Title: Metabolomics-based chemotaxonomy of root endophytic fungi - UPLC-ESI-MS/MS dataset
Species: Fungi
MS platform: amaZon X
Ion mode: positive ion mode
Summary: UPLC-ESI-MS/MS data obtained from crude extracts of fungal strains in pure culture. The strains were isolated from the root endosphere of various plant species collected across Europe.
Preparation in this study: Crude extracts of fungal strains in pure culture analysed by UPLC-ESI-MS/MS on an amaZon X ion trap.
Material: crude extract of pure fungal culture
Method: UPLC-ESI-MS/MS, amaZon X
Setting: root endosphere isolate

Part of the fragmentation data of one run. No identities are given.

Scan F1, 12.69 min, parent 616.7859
{231.897 <34> 277.022 <38> 283.313 <33> 308.054 <55> 329.147 <42> 335.045 <59> 336.105 <40> 336.838 <63> 373.085 <86> 379.147 <47> 443.141 <37> 459.178 <38> 471.028 <43> 499.101 <68> 523.232 <56> 553.803 <36> 556.116 <45> 558.147 <36> 560.276 <39> 597.280 <88> 597.460 <34> 598.308 <100>}

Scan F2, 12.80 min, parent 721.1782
{327.010 <100> 327.987 <13> 397.048 <2> 429.113 <2> 463.061 <8> 464.095 <3> 465.151 <2> 489.207 <28> 490.239 <7> 524.184 <2> 547.140 <2> 563.174 <2> 577.323 <2> 578.477 <3> 625.426 <2> 638.310 <2> 687.276 <2> 702.415 <4> 704.505 <2> 713.022 <2> 719.469 <13> 719.598 <3>}

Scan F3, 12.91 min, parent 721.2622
{326.995 <100> 327.991 <13> 463.065 <5> 464.037 <2> 489.166 <10> 490.296 <3> 560.424 <1> 573.301 <1> 619.322 <2> 639.202 <3> 639.455 <1> 640.369 <8> 643.430 <1> 672.375 <2> 675.257 <1> 675.577 <1> 701.477 <3> 702.420 <2> 703.337 <4> 704.022 <1> 704.347 <1> 719.434 <11>}

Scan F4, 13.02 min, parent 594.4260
{183.989 <6> 266.054 <7> 278.064 <11> 279.149 <4> 280.033 <7> 295.998 <100> 297.023 <11> 298.028 <18> 312.020 <4> 313.983 <21> 314.963 <3> 363.136 <3> 425.165 <3> 508.202 <4> 526.286 <5> 527.231 <4> 540.260 <16> 541.236 <6> 558.247 <62> 559.243 <18> 576.246 <32> 577.251 <10>}

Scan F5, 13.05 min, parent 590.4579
{267.928 <14> 271.990 <28> 281.052 <36> 284.303 <33> 294.147 <20> 309.183 <100> 309.960 <21> 311.084 <15> 317.116 <11> 325.147 <14> 335.948 <34> 427.084 <10> 469.334 <18> 472.273 <34> 492.116 <22> 527.178 <31> 542.115 <11> 544.165 <25> 545.240 <21> 557.177 <17> 588.327 <76> 588.392 <12>}

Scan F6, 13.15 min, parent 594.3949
{266.042 <7> 277.992 <4> 279.064 <3> 280.009 <7> 296.000 <100> 296.982 <13> 298.035 <13> 313.979 <19> 363.083 <5> 403.926 <3> 418.042 <3> 508.220 <5> 509.167 <4> 526.171 <5> 527.203 <3> 540.202 <14> 541.253 <4> 558.254 <60> 559.244 <16> 575.233 <3> 576.222 <41> 577.322 <15>}

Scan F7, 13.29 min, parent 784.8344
{311.228 <18> 491.144 <15> 501.183 <100> 502.206 <23> 504.122 <20> 527.256 <54> 528.154 <25> 529.193 <51> 571.304 <15> 599.422 <45> 613.444 <21> 638.316 <16> 699.538 <24> 700.154 <40> 701.325 <17> 703.392 <25> 706.478 <21> 714.556 <17> 765.467 <15> 779.088 <18> 781.471 <18> 782.538 <50>}

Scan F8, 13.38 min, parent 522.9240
{179.084 <4> 251.959 <3> 268.192 <4> 270.166 <100> 271.153 <10> 271.963 <2> 296.254 <7> 298.199 <80> 299.152 <27> 312.181 <3> 338.149 <3> 377.084 <2> 411.959 <4> 432.990 <4> 438.947 <3> 461.147 <3> 466.803 <2> 488.053 <2> 495.062 <3> 503.523 <3> 506.493 <2> 507.250 <3>}

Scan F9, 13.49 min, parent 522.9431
{209.991 <5> 223.058 <4> 268.021 <3> 269.085 <2> 270.248 <56> 271.214 <16> 283.928 <5> 285.150 <8> 285.897 <4> 298.218 <100> 299.199 <18> 301.117 <2> 341.698 <5> 385.928 <4> 413.397 <6> 419.365 <4> 440.959 <7> 449.031 <3> 460.086 <8> 478.054 <2> 505.322 <10> 507.218 <7>}

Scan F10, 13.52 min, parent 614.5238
{218.897 <9> 268.054 <18> 303.947 <7> 333.924 <100> 335.872 <21> 413.178 <7> 415.067 <9> 465.397 <7> 509.147 <8> 517.398 <7> 532.803 <8> 547.321 <9> 553.241 <7> 555.320 <13> 556.366 <7> 559.365 <11> 569.303 <17> 583.316 <7> 595.929 <8> 596.307 <8> 597.401 <8> 598.387 <11>}

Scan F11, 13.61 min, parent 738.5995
{236.002 <20> 237.017 <3> 369.102 <2> 438.293 <1> 456.207 <100> 457.182 <24> 458.121 <3> 474.227 <48> 475.183 <13> 476.154 <2> 482.209 <50> 483.182 <13> 484.194 <2> 500.233 <14> 501.191 <4> 551.169 <2> 654.151 <1> 654.322 <1> 655.085 <1> 719.539 <1> 720.577 <2> 736.458 <2>}

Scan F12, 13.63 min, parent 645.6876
{267.035 <45> 291.060 <46> 337.179 <51> 392.066 <62> 406.059 <67> 419.020 <55> 459.142 <46> 461.178 <92> 475.179 <48> 485.163 <77> 519.273 <46> 558.553 <49> 563.149 <81> 570.246 <46> 593.101 <63> 598.254 <71> 599.041 <69> 603.586 <52> 609.241 <48> 626.248 <100> 627.156 <89> 627.421 <86>}

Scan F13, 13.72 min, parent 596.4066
{184.055 <2> 213.140 <1> 234.047 <1> 252.026 <1> 278.038 <2> 295.963 <100> 296.970 <16> 298.030 <7> 311.206 <3> 312.110 <2> 313.931 <12> 315.017 <7> 318.147 <2> 515.271 <1> 523.209 <2> 558.394 <2> 560.236 <21> 561.188 <4> 577.241 <1> 578.215 <6> 578.819 <1> 579.254 <4>}

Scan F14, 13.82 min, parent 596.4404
{169.887 <2> 183.954 <6> 201.939 <1> 208.009 <1> 221.888 <1> 224.971 <1> 247.040 <2> 266.084 <1> 277.974 <1> 295.991 <100> 296.970 <15> 297.992 <5> 313.959 <8> 314.935 <3> 478.114 <2> 528.356 <1> 560.249 <20> 561.277 <9> 578.249 <10> 579.244 <4>}

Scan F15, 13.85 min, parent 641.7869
{270.845 <8> 272.977 <24> 283.129 <10> 295.953 <9> 328.846 <10> 330.976 <37> 355.014 <7> 383.040 <8> 385.184 <14> 388.955 <10> 493.252 <8> 560.263 <8> 565.494 <7> 583.334 <19> 595.773 <8> 597.213 <21> 605.198 <10> 621.292 <14> 623.383 <22> 625.362 <17> 637.256 <9> 639.427 <100>}

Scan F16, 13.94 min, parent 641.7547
{239.022 <4> 331.016 <17> 341.040 <4> 371.021 <9> 385.148 <6> 389.104 <4> 507.201 <4> 508.356 <4> 533.303 <3> 565.298 <5> 579.147 <3> 583.380 <9> 592.284 <4> 594.867 <4> 595.389 <5> 622.383 <5> 623.394 <100> 624.013 <4> 624.327 <29> 625.242 <6> 637.550 <5> 639.461 <38>}

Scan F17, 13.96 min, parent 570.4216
{183.964 <6> 195.804 <10> 257.151 <6> 295.940 <100> 296.981 <16> 301.053 <8> 311.166 <33> 312.014 <11> 314.033 <12> 315.272 <6> 370.892 <6> 382.994 <6> 480.178 <6> 491.217 <6> 499.273 <7> 513.197 <11> 514.303 <6> 521.397 <6> 551.325 <5> 552.266 <12> 553.022 <6> 553.427 <6>}

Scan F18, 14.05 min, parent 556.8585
{224.959 <6> 245.960 <13> 260.897 <11> 283.150 <7> 284.116 <7> 300.085 <10> 311.136 <15> 318.022 <14> 358.397 <6> 370.937 <10> 378.242 <17> 438.241 <6> 474.904 <6> 482.209 <7> 483.276 <10> 509.303 <9> 511.241 <8> 521.803 <6> 538.402 <100> 539.478 <11> 539.838 <20> 542.402 <14>}

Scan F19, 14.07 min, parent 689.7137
{283.096 <35> 349.955 <32> 375.147 <23> 377.172 <23> 405.452 <24> 409.084 <24> 503.052 <37> 504.240 <33> 518.220 <25> 546.084 <25> 577.044 <24> 607.317 <100> 608.269 <38> 610.248 <24> 620.139 <42> 622.403 <65> 641.788 <37> 642.292 <38> 643.372 <28> 647.240 <21> 671.231 <24> 672.386 <26>}

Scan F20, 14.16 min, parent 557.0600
{183.927 <6> 282.115 <8> 283.082 <8> 301.111 <48> 311.084 <8> 355.054 <24> 371.084 <7> 387.022 <18> 414.209 <7> 469.210 <9> 474.897 <17> 476.273 <20> 502.053 <19> 510.332 <9> 514.179 <9> 520.647 <11> 537.158 <26> 537.991 <34> 538.354 <100> 539.996 <11> 540.237 <19> 540.559 <16>}

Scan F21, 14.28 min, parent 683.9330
{215.116 <6> 314.803 <7> 358.945 <7> 401.991 <6> 455.146 <93> 456.111 <11> 483.259 <7> 484.210 <8> 487.115 <7> 527.116 <6> 597.188 <7> 598.231 <11> 615.498 <100> 616.366 <36> 617.337 <13> 625.424 <9> 640.148 <11> 640.358 <11> 641.272 <7> 665.514 <8> 666.693 <8> 667.447 <9>}

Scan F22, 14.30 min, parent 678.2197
{227.072 <17> 255.093 <100> 256.109 <32> 283.045 <27> 335.972 <19> 399.993 <26> 422.903 <22> 472.147 <17> 485.022 <20> 493.075 <18> 497.429 <35> 556.261 <20> 563.169 <74> 564.241 <19> 589.210 <22> 618.400 <32> 641.284 <18> 653.241 <23> 658.276 <36> 660.323 <17> 661.479 <20> 676.232 <77>}

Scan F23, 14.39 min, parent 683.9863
{287.022 <8> 409.088 <7> 434.933 <10> 455.017 <23> 503.241 <8> 533.334 <7> 537.367 <8> 553.241 <18> 558.241 <6> 593.399 <7> 600.274 <7> 603.428 <8> 612.324 <8> 615.394 <100> 616.011 <7> 616.453 <13> 617.630 <11> 640.302 <12> 664.473 <7> 665.374 <8> 666.117 <9> 666.573 <13>}

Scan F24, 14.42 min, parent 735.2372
{385.153 <36> 386.158 <12> 397.063 <3> 456.229 <6> 482.278 <4> 501.229 <100> 502.223 <35> 503.241 <8> 515.229 <3> 517.212 <8> 518.400 <6> 519.218 <61> 520.219 <23> 521.177 <3> 533.165 <6> 653.364 <100> 654.284 <44> 655.354 <7> 729.438 <3> 731.591 <3> 732.508 <3> 733.537 <10>}

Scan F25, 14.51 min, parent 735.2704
{357.023 <8> 377.209 <7> 385.072 <12> 405.053 <13> 462.013 <6> 501.182 <27> 502.199 <56> 503.143 <24> 505.157 <8> 519.070 <28> 519.317 <9> 520.154 <50> 521.108 <14> 576.332 <9> 577.301 <8> 596.253 <8> 653.358 <35> 654.278 <100> 655.259 <34> 666.421 <7> 733.417 <38> 733.535 <9>}

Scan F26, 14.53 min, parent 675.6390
{336.078 <12> 349.923 <8> 388.983 <11> 418.927 <15> 474.022 <7> 541.290 <12> 555.300 <100> 556.284 <22> 556.424 <6> 563.236 <16> 584.472 <7> 595.305 <7> 619.111 <15> 619.388 <14> 620.221 <9> 630.449 <13> 631.311 <7> 645.397 <8> 657.351 <25> 658.477 <11> 673.294 <7> 673.551 <6>}

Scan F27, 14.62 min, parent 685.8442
{213.991 <19> 223.897 <24> 404.968 <86> 418.950 <17> 488.366 <30> 493.294 <28> 513.226 <33> 515.196 <100> 529.273 <22> 544.053 <37> 574.401 <24> 584.084 <17> 603.209 <23> 639.470 <44> 641.248 <21> 666.523 <16> 667.374 <26> 668.448 <19> 681.414 <80> 682.529 <36> 683.276 <37> 683.538 <77>}

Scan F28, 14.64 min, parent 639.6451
{283.140 <9> 356.272 <4> 376.084 <5> 381.210 <8> 383.003 <10> 384.086 <4> 385.252 <12> 385.947 <6> 394.928 <5> 399.178 <7> 410.742 <5> 411.138 <100> 412.005 <7> 425.116 <5> 426.118 <6> 439.132 <18> 443.163 <6> 457.209 <6> 462.709 <6> 499.178 <5> 553.181 <6> 637.471 <63>}

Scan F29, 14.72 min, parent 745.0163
{601.481 <2> 607.322 <12> 608.275 <4> 609.318 <2> 662.471 <1> 663.384 <100> 664.356 <37> 665.357 <12> 666.349 <3> 675.336 <2>}

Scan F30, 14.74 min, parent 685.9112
{243.022 <53> 282.209 <23> 312.147 <27> 389.928 <51> 419.053 <27> 456.991 <66> 541.209 <46> 557.147 <32> 559.240 <27> 582.303 <51> 601.584 <42> 615.491 <39> 616.524 <32> 630.116 <48> 641.182 <54> 641.650 <24> 653.352 <28> 665.383 <33> 665.591 <73> 668.400 <59> 683.318 <100> 683.625 <25>}

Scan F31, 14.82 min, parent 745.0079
{495.022 <1> 552.166 <2> 601.482 <2> 607.185 <9> 607.437 <2> 607.870 <1> 608.249 <3> 608.440 <3> 662.927 <3> 663.376 <100> 663.875 <5> 664.339 <56> 665.330 <14> 666.366 <5> 741.834 <1>}

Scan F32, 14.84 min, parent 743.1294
{607.307 <11> 608.341 <7> 609.269 <3> 663.382 <100> 663.774 <1> 664.352 <47> 665.295 <6> 720.866 <1> 739.484 <1> 741.450 <2>}

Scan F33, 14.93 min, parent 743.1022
{463.086 <1> 607.249 <13> 608.290 <8> 609.298 <1> 662.919 <2> 663.375 <100> 663.731 <3> 664.326 <38> 665.308 <6> 690.991 <1> 741.555 <3>}

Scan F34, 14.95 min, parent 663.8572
{227.053 <1> 313.116 <1> 335.959 <5> 418.929 <2> 490.962 <1> 495.123 <14> 496.040 <4> 496.234 <3> 497.043 <4> 505.334 <1> 543.203 <2> 549.095 <2> 551.208 <69> 551.680 <2> 552.190 <27> 553.325 <6> 606.807 <1> 607.267 <100> 607.846 <3> 608.313 <32> 609.231 <3> 645.538 <2>}

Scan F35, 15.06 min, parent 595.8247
{222.959 <18> 240.959 <26> 310.272 <16> 311.259 <21> 311.992 <34> 312.182 <37> 314.053 <18> 330.741 <24> 339.196 <45> 341.134 <54> 342.021 <16> 367.141 <100> 368.209 <23> 381.049 <25> 395.126 <16> 487.178 <19> 508.985 <21> 517.775 <17> 535.289 <22> 549.366 <23> 577.141 <19> 577.524 <21>}

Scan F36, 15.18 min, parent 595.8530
{244.960 <34> 251.116 <44> 254.897 <42> 298.115 <32> 311.160 <66> 367.136 <100> 368.228 <65> 408.959 <39> 435.147 <35> 468.928 <80> 509.164 <66> 515.115 <56> 547.336 <63> 548.260 <36> 549.392 <53> 551.423 <54> 559.272 <38> 576.397 <41> 576.653 <38> 577.366 <37> 578.342 <46> 579.504 <91>}

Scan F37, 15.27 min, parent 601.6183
{186.176 <3> 221.975 <5> 233.053 <8> 298.068 <16> 317.079 <9> 318.046 <4> 348.965 <100> 349.999 <11> 350.865 <7> 369.241 <3> 412.154 <4> 459.928 <4> 461.021 <2> 464.211 <8> 521.330 <6> 545.335 <5> 546.459 <4> 582.397 <5> 583.209 <3> 583.964 <3> 584.579 <5> 599.587 <3>}

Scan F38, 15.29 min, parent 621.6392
{204.991 <27> 235.022 <33> 256.944 <29> 279.138 <30> 296.960 <33> 300.303 <36> 336.085 <33> 414.959 <60> 435.522 <86> 460.116 <51> 464.107 <35> 522.431 <28> 538.300 <63> 538.991 <43> 539.225 <100> 549.147 <36> 553.275 <27> 574.210 <38> 575.145 <49> 600.616 <42> 603.314 <100> 604.459 <26>}

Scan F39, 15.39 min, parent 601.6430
{247.241 <19> 264.022 <14> 316.897 <16> 348.981 <100> 350.084 <17> 365.147 <12> 415.022 <23> 460.163 <23> 464.428 <18> 472.186 <14> 497.335 <14> 502.178 <16> 504.522 <25> 517.844 <18> 519.178 <24> 532.138 <37> 543.333 <15> 581.992 <19> 582.865 <11> 583.243 <40> 584.260 <22> 599.554 <11>}

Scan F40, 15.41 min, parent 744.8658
{447.188 <6> 458.272 <3> 503.097 <3> 513.190 <4> 529.366 <3> 568.178 <3> 601.480 <8> 602.495 <3> 607.227 <15> 608.261 <7> 641.241 <3> 661.059 <4> 661.240 <3> 662.674 <3> 663.360 <100> 664.317 <49> 664.493 <7> 665.382 <9> 739.572 <3> 741.637 <26> 742.534 <53> 742.813 <4>}

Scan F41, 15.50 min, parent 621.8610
{185.209 <31> 216.959 <16> 226.928 <44> 308.898 <26> 344.898 <39> 367.018 <100> 375.127 <31> 381.053 <18> 384.084 <66> 400.053 <33> 410.928 <19> 523.240 <21> 540.869 <37> 541.218 <18> 546.428 <18> 554.272 <15> 587.303 <50> 602.115 <14> 602.553 <29> 603.265 <88> 604.301 <26> 620.259 <28>}

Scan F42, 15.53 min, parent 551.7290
{176.030 <13> 259.116 <22> 268.053 <22> 270.959 <14> 284.118 <15> 294.942 <47> 296.116 <17> 298.216 <100> 299.272 <52> 313.303 <25> 323.022 <17> 358.061 <21> 392.966 <21> 410.241 <36> 415.053 <21> 473.103 <19> 474.098 <59> 488.334 <20> 504.178 <15> 532.084 <19> 533.244 <15> 534.271 <19>}

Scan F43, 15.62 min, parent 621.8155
{220.897 <23> 222.959 <22> 226.896 <100> 287.022 <28> 320.991 <28> 367.075 <57> 381.053 <46> 409.085 <31> 420.116 <31> 436.972 <24> 440.084 <25> 493.959 <20> 537.272 <24> 540.116 <45> 549.366 <37> 563.271 <52> 575.303 <65> 577.397 <55> 585.178 <52> 603.243 <21> 603.494 <60> 603.686 <29>}

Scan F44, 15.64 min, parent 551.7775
{198.868 <38> 268.026 <16> 269.897 <24> 296.897 <44> 298.150 <88> 299.308 <32> 316.959 <17> 329.083 <15> 339.035 <37> 353.116 <47> 362.084 <52> 369.146 <17> 417.932 <75> 449.148 <19> 469.146 <16> 470.084 <37> 473.209 <34> 474.113 <100> 507.292 <32> 516.183 <95> 532.428 <37> 533.240 <31>}

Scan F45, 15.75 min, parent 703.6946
{262.887 <14> 263.988 <2> 284.876 <2> 348.976 <2> 418.954 <52> 419.956 <8> 420.895 <3> 435.053 <3> 502.991 <2> 525.201 <2> 569.266 <100> 570.276 <32> 571.395 <6> 621.321 <98> 622.335 <43> 623.252 <13> 684.578 <2> 697.578 <17> 698.544 <31> 699.483 <24> 700.269 <2> 701.445 <10>}

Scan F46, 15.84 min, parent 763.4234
{543.238 <2> 561.220 <5> 663.404 <3> 681.417 <100> 682.354 <43> 683.410 <12> 684.382 <3> 757.593 <13> 758.568 <20> 759.591 <6> 760.646 <3>}

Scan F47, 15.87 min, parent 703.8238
{262.945 <7> 281.022 <3> 334.053 <4> 390.960 <6> 418.890 <23> 419.898 <9> 425.042 <6> 435.064 <8> 502.962 <5> 526.147 <3> 538.366 <4> 569.292 <43> 570.328 <19> 621.317 <100> 622.345 <34> 623.305 <47> 634.178 <5> 634.433 <6> 646.267 <4> 646.552 <3> 674.837 <3> 684.226 <4>}

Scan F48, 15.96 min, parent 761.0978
{209.928 <2> 237.147 <2> 411.084 <3> 482.241 <3> 500.428 <3> 505.303 <2> 506.147 <1> 529.460 <2> 531.353 <2> 543.146 <2> 561.226 <5> 663.278 <2> 677.202 <3> 677.402 <1> 680.438 <3> 681.387 <100> 682.390 <34> 683.164 <5> 683.415 <5> 714.397 <2> 715.491 <2> 759.189 <2>}

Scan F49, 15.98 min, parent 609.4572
{320.116 <26> 329.959 <24> 336.178 <18> 354.865 <16> 355.058 <19> 366.147 <24> 427.116 <16> 475.240 <22> 482.272 <18> 493.178 <25> 495.822 <21> 527.303 <36> 551.116 <28> 552.164 <26> 552.711 <16> 565.147 <19> 565.462 <43> 590.615 <16> 591.334 <21> 593.116 <100> 607.401 <37> 607.555 <28>}

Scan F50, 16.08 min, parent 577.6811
{201.053 <57> 237.022 <31> 238.895 <19> 252.958 <25> 277.000 <1> 296.023 <59> 298.897 <32> 326.989 <24> 353.146 <43> 405.067 <59> 416.209 <60> 424.147 <45> 457.241 <41> 464.428 <29> 494.304 <51> 494.805 <80> 503.147 <39> 518.303 <100> 530.241 <24> 531.303 <29> 546.366 <35> 558.677 <23>}

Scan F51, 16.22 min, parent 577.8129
{269.053 <40> 282.052 <54> 297.989 <18> 320.107 <5> 350.928 <81> 352.111 <15> 496.389 <39> 508.084 <100> 517.365 <48> 518.115 <26> 542.459 <74> 559.187 <39> 576.209 <56>}

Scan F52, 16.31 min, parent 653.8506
{224.043 <13> 311.146 <16> 326.959 <29> 329.177 <12> 373.142 <5> 399.022 <24> 411.114 <100> 425.154 <81> 425.927 <11> 442.979 <2> 447.147 <20> 457.084 <38> 536.272 <13> 570.428 <35> 590.205 <3> 594.929 <51> 609.616 <13> 636.522 <32>}

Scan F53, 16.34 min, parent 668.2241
{264.834 <12> 268.959 <6> 293.991 <4> 297.897 <6> 331.116 <10> 381.213 <6> 426.147 <4> 497.178 <3> 511.272 <4> 578.334 <9> 585.209 <4> 586.333 <19> 586.643 <11> 587.300 <100> 587.842 <3> 588.246 <21> 601.373 <6> 611.275 <10> 621.333 <6> 621.461 <4> 623.053 <6> 666.518 <11>}

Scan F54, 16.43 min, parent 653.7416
{283.053 <12> 340.897 <62> 369.022 <13> 398.116 <28> 411.053 <12> 425.133 <100> 467.303 <33> 487.178 <46> 505.459 <15> 553.085 <44> 564.146 <15> 570.261 <41> 571.236 <63> 576.209 <18> 606.215 <25> 617.523 <13> 620.336 <19> 634.241 <25> 636.527 <24> 636.680 <11> 644.397 <40> 652.212 <13>}

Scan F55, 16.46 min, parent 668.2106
{376.053 <10> 412.960 <8> 425.900 <12> 441.056 <9> 453.116 <12> 493.116 <12> 495.241 <12> 511.197 <16> 512.304 <9> 562.961 <11> 586.357 <19> 587.317 <100> 588.360 <14> 589.252 <12> 599.554 <9> 604.272 <10> 610.209 <10> 611.366 <10> 621.314 <15> 622.426 <12> 623.116 <10> 624.105 <13>}

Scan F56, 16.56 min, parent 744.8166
{398.178 <3> 445.121 <3> 449.132 <5> 463.098 <11> 489.289 <10> 489.928 <4> 514.991 <5> 577.178 <6> 603.349 <55> 603.573 <27> 604.436 <29> 607.257 <6> 608.267 <10> 663.348 <19> 663.825 <5> 664.370 <100> 665.298 <34> 666.280 <5> 707.585 <3> 710.433 <4> 727.498 <4> 743.311 <7>}

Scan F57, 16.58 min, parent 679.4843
{381.146 <29> 400.102 <31> 411.157 <54> 419.368 <31> 425.000 <94> 452.990 <56> 512.272 <32> 541.084 <26> 567.429 <84> 576.241 <42> 601.209 <27> 621.147 <30> 623.052 <44> 623.311 <27> 624.195 <26> 633.522 <46> 647.443 <38> 648.272 <56> 663.326 <100> 677.228 <38> 677.461 <43> 677.607 <29>}

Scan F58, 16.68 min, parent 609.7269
{283.115 <32> 313.178 <21> 328.116 <34> 341.084 <23> 367.052 <97> 368.146 <41> 381.236 <100> 382.928 <20> 395.990 <17> 398.775 <97> 414.272 <24> 427.200 <49> 437.928 <37> 447.054 <51> 475.115 <36> 495.991 <31> 507.960 <23> 537.334 <27> 565.303 <22> 590.370 <61> 591.335 <31> 592.459 <29>}

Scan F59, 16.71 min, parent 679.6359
{198.897 <7> 218.865 <11> 228.866 <20> 311.116 <7> 381.053 <15> 382.021 <8> 399.261 <24> 411.053 <15> 425.107 <100> 426.121 <41> 427.190 <22> 453.084 <12> 464.022 <20> 510.303 <9> 525.491 <12> 596.401 <13> 597.043 <19> 611.334 <9> 624.240 <9> 642.210 <10> 646.522 <14> 647.453 <41>}

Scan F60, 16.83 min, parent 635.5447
{181.085 <21> 241.992 <31> 322.990 <22> 333.940 <42> 338.898 <25> 340.928 <20> 351.052 <17> 367.116 <31> 379.093 <19> 381.115 <41> 381.403 <33> 419.241 <41> 437.925 <37> 453.116 <21> 494.288 <29> 522.930 <37> 554.144 <23> 555.148 <18> 578.116 <38> 600.678 <25> 616.130 <61> 618.274 <100>}

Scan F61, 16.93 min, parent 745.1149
{281.241 <1> 433.131 <1> 461.186 <2> 463.035 <1> 464.063 <2> 489.117 <3> 602.289 <3> 602.546 <7> 603.457 <100> 603.918 <3> 604.450 <45> 604.792 <2> 605.457 <12> 661.202 <2> 663.306 <5> 663.417 <1> 664.278 <1> 664.478 <4> 665.199 <2> 665.435 <3> 666.124 <2> 682.585 <2>}

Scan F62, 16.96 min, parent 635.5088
{240.021 <21> 255.272 <39> 314.911 <12> 334.178 <20> 351.272 <21> 355.147 <31> 356.209 <16> 375.928 <25> 378.115 <15> 476.116 <32> 493.178 <23> 544.178 <16> 552.435 <23> 552.585 <13> 556.373 <12> 590.428 <18> 615.522 <36> 616.403 <100> 616.527 <19> 617.056 <38> 618.370 <73> 618.654 <26>}

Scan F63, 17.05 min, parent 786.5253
{300.959 <29> 322.897 <29> 371.959 <32> 423.116 <43> 447.866 <43> 458.210 <42> 529.130 <100> 530.215 <34> 531.273 <48> 575.272 <41> 579.481 <41> 613.451 <31> 614.397 <29> 615.241 <48> 618.741 <31> 701.629 <48> 702.500 <39> 703.179 <54> 722.568 <62> 740.524 <46> 767.502 <45> 769.780 <60>}

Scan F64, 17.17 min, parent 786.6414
{472.115 <23> 501.122 <43> 505.155 <70> 528.360 <25> 529.024 <37> 530.263 <47> 531.294 <100> 603.555 <25> 613.616 <22> 639.522 <34> 662.304 <36> 697.491 <37> 699.585 <25> 702.853 <25> 705.803 <38> 713.428 <37> 722.500 <39> 723.518 <39> 727.883 <21> 767.557 <69> 768.586 <30> 769.643 <48>}

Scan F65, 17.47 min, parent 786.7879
{277.138 <78> 365.053 <42> 381.991 <33> 473.147 <39> 505.179 <95> 510.272 <54> 513.397 <39> 522.178 <30> 545.053 <22> 579.428 <61> 636.490 <40> 649.085 <39> 665.710 <63> 687.118 <100> 703.959 <22> 724.554 <27> 751.616 <30> 762.055 <49> 764.400 <44> 765.303 <60> 767.365 <24> 771.397 <33>}

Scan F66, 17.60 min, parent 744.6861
{309.022 <2> 387.834 <2> 453.396 <1> 489.148 <2> 602.631 <4> 603.091 <2> 603.470 <100> 604.440 <60> 604.728 <2> 605.526 <14> 643.178 <3> 661.803 <4> 664.022 <7> 700.627 <2> 704.934 <2>}
